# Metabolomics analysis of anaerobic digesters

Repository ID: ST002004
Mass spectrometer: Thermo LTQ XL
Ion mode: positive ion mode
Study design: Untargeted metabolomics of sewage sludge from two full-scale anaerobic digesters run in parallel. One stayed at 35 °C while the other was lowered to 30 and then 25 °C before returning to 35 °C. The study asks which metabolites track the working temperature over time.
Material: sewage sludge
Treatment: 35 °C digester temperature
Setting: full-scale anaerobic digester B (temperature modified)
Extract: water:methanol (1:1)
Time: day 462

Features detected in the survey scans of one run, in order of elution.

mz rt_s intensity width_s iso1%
458.347 569 1.2e4 29 -
354.941 569 1.1e4 14 -
151.096 569 8.6e3 14 -
467.188 569 8.0e3 14 -
286.101 570 1.7e4 24 -
398.002 570 1.1e4 22 -
61.047 570 8.4e3 5 -
297.991 571 1.7e4 46 -
260.044 571 1.6e4 47 -
164.121 571 9.3e3 10 -
101.071 572 5.9e4 17 -
326.067 572 4.5e4 27 -
309.098 572 2.6e4 30 -
310.092 572 1.8e4 24 -
203.139 573 1.5e5 13 -
269.098 573 1.2e4 22 -
114.893 573 8.5e3 7 -
145.108 573 2.9e4 6 -
112.895 573 1.6e4 44 -
286.130 573 1.6e4 10 -
193.142 573 1.2e4 25 -
214.084 573 1.1e4 19 -
289.110 573 9.8e3 7 -
286.090 573 8.0e3 8 -
324.062 574 1.5e4 19 -
118.086 575 3.1e5 6 -
362.269 575 1.3e4 10 -
165.109 576 1.8e5 17 -
349.084 576 2.8e4 16 -
384.082 576 2.5e4 37 -
151.096 576 8.4e3 6 -
332.058 577 2.3e5 16 -
343.003 577 1.9e4 17 -
354.040 577 1.6e4 15 -
370.295 577 1.0e4 30 -
305.047 578 7.9e4 19 -
322.073 578 5.2e4 18 -
274.176 578 1.7e4 17 -
256.939 578 9.3e3 58 -
382.028 578 8.0e3 12 -
316.063 579 2.5e4 13 -
370.014 579 2.4e4 16 -
435.250 579 1.2e4 51 -
124.086 579 9.2e3 23 -
88.075 580 1.6e5 39 -
158.012 580 2.6e4 65 -
333.061 580 2.1e4 12 -
286.131 580 1.6e4 4 -
320.182 580 7.5e3 8 -
286.106 581 3.9e4 13 -
212.086 581 2.2e4 38 -
72.080 581 1.8e4 19 -
146.094 581 1.4e4 14 -
183.047 581 1.3e4 13 -
305.087 581 1.0e4 10 -
60.044 582 3.7e5 7 -
286.097 582 1.9e4 29 -
308.095 582 3.5e5 40 -
260.160 582 4.3e4 15 -
224.070 582 3.7e4 15 -
201.026 582 3.6e4 55 -
334.054 582 2.1e4 13 -
299.036 582 9.5e3 13 -
165.109 583 1.8e5 4 -
268.097 583 4.6e4 11 -
316.985 583 1.7e4 57 -
205.118 583 1.6e4 11 -
153.090 583 1.2e4 8 -
189.123 584 7.2e4 12 -
325.073 584 6.0e4 38 -
101.071 584 5.6e4 16 -
326.067 584 4.6e4 13 -
620.398 584 1.3e4 5 -
60.044 585 3.4e5 20 -
74.096 585 1.5e5 41 -
178.125 585 4.5e4 17 -
289.113 585 2.8e4 15 -
523.302 585 1.4e4 10 -
156.042 585 1.2e4 4 -
327.028 585 8.6e3 13 -
197.059 586 3.0e4 9 -
207.159 586 1.3e4 54 -
247.057 587 3.7e4 10 -
246.145 587 2.7e4 6 -
309.099 587 2.2e4 6 -
256.964 587 1.0e4 9 -
199.180 587 8.8e3 33 -
609.175 588 3.9e4 4 -
59.061 588 1.4e4 12 -
593.201 588 1.4e4 27 -
165.109 589 2.8e5 4 7
263.178 589 1.1e5 4 -
281.189 589 6.2e4 4 -
363.006 589 1.6e4 5 -
222.152 589 1.5e4 7 -
553.208 589 1.2e4 26 -
449.216 590 8.1e4 4 -
246.206 590 2.8e4 21 -
146.099 590 1.3e4 10 -
285.973 590 8.7e3 15 -
164.118 591 1.6e4 4 -
414.321 592 2.5e4 19 -
158.986 592 9.8e3 10 -
303.078 593 1.4e5 5 -
268.103 593 9.2e4 30 -
303.054 593 6.6e4 19 -
303.051 593 6.3e4 4 -
286.107 593 5.2e4 11 -
401.035 593 7.7e3 7 -
307.059 594 2.5e4 13 -
320.076 594 2.2e4 15 -
115.086 594 1.1e4 12 -
605.127 596 3.2e5 7 13
286.107 596 6.6e4 5 -
343.022 596 1.6e4 9 -
361.121 596 1.4e4 18 -
643.085 597 1.6e4 32 -
269.102 597 1.0e4 27 -
194.649 597 1.0e4 21 -
303.056 598 6.9e4 8 -
303.052 598 4.9e4 11 -
303.046 598 3.0e4 7 -
320.079 598 2.1e4 21 -
320.113 598 2.0e4 16 -
303.082 598 6.0e4 11 -
370.295 598 2.9e4 17 -
320.111 598 2.3e4 9 -
630.668 598 1.7e4 7 -
268.081 598 9.3e3 6 -
303.084 599 5.8e4 15 -
303.038 599 2.4e4 9 -
303.096 599 2.2e4 13 -
144.101 599 1.8e4 21 -
242.088 600 1.4e4 4 -
222.112 600 1.4e4 25 -
151.096 600 1.2e4 24 -
269.106 600 1.2e4 11 -
288.117 601 3.5e4 11 -
289.112 601 2.2e4 14 -
195.122 602 9.0e3 15 -
64.015 603 1.1e5 10 -
189.123 603 5.7e4 11 -
146.094 603 2.7e4 5 -
343.023 603 1.6e4 13 -
287.121 603 1.5e4 16 -
269.097 603 7.9e3 5 -
303.079 604 4.5e4 9 -
303.143 604 1.9e4 14 -
229.154 605 2.5e4 19 -
286.254 605 1.0e4 82 -
288.110 605 2.4e5 67 9
302.992 605 1.8e4 23 -
458.347 605 1.8e4 20 -
286.132 605 1.3e4 10 -
270.093 605 8.3e3 7 -
502.373 606 1.3e4 13 -
124.086 606 1.2e4 16 -
306.263 606 1.2e4 10 -
286.122 607 5.0e4 35 -
59.061 607 1.7e4 6 -
268.097 608 6.2e4 10 29
277.052 608 3.5e4 13 -
342.027 608 2.6e4 18 -
382.041 608 2.1e4 28 -
343.019 608 1.8e4 33 -
164.099 608 1.6e4 15 -
60.044 609 3.2e5 7 -
165.109 609 2.8e5 14 -
286.107 609 6.1e4 23 -
286.099 609 2.2e4 20 -
303.060 610 9.7e4 9 -
286.120 610 5.7e4 22 -
570.163 610 5.0e4 29 32
118.084 610 1.3e4 8 -
341.023 611 3.1e5 35 -
123.091 611 1.3e5 14 -
571.220 611 1.5e4 22 -
104.992 611 1.2e4 9 -
60.044 612 3.5e5 7 -
178.125 612 6.0e4 16 -
263.178 612 5.5e4 12 -
286.044 612 1.0e4 15 -
64.015 613 3.2e5 8 -
331.171 613 1.3e4 15 -
199.180 613 1.2e4 21 -
83.060 613 9.4e3 16 -
346.171 613 8.9e3 8 -
449.216 613 1.5e5 12 13
553.208 613 2.7e4 18 -
226.122 613 1.7e4 12 -
344.175 613 1.4e4 11 -
194.117 613 8.6e3 14 -
431.205 613 8.0e3 10 -
364.091 614 2.9e4 33 -
401.177 614 2.1e4 12 -
303.083 614 1.3e4 11 -
176.139 615 1.9e5 12 -
101.071 615 5.7e4 24 -
281.189 615 5.0e4 12 -
330.151 615 4.5e4 11 -
